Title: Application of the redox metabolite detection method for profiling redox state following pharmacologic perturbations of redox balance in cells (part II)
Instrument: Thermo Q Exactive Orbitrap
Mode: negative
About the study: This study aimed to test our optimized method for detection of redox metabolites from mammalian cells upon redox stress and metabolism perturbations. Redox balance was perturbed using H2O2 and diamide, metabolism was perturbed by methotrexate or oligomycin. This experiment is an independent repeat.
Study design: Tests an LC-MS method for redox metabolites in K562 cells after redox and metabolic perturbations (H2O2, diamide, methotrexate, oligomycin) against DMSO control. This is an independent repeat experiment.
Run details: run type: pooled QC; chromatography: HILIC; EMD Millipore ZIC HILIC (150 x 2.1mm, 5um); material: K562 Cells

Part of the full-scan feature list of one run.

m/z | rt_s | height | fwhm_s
228.127 | 288 | 1.0e7 | 9
167.005 | 288 | 2.6e6 | 19
229.135 | 288 | 1.7e6 | 7
147.045 | 288 | 1.4e6 | 8
382.966 | 288 | 1.2e6 | 13
506.948 | 288 | 1.2e6 | 7
164.072 | 290 | 3.8e7 | 13
110.958 | 290 | 6.5e6 | 8
174.099 | 290 | 2.1e6 | 11
335.017 | 290 | 1.3e6 | 43
130.051 | 292 | 1.4e6 | 11
426.938 | 292 | 1.2e6 | 9
561.992 | 295 | 2.3e6 | 11
166.018 | 296 | 2.1e6 | 13
416.948 | 296 | 1.5e6 | 28
494.891 | 296 | 1.4e6 | 9
812.924 | 298 | 2.6e6 | 36
181.051 | 300 | 3.6e6 | 15
167.035 | 300 | 1.9e6 | 13
281.249 | 300 | 1.1e6 | 67
126.986 | 307 | 1.6e6 | 26
275.013 | 309 | 7.2e7 | 31
228.013 | 309 | 6.0e7 | 25
272.002 | 309 | 2.9e7 | 25
198.015 | 309 | 1.5e7 | 26
217.020 | 309 | 2.1e6 | 32
170.020 | 309 | 1.7e6 | 26
362.993 | 310 | 8.3e7 | 31
269.039 | 310 | 3.4e6 | 27
758.971 | 311 | 1.6e7 | 32
245.015 | 313 | 7.7e6 | 30
319.003 | 313 | 1.7e6 | 28
364.999 | 313 | 1.6e6 | 27
89.024 | 313 | 1.1e6 | 9
277.009 | 317 | 2.9e6 | 33
89.025 | 322 | 1.2e8 | 9
726.997 | 322 | 9.6e6 | 23
129.019 | 322 | 2.3e6 | 23
94.981 | 322 | 1.6e6 | 71
137.105 | 322 | 1.4e6 | 15
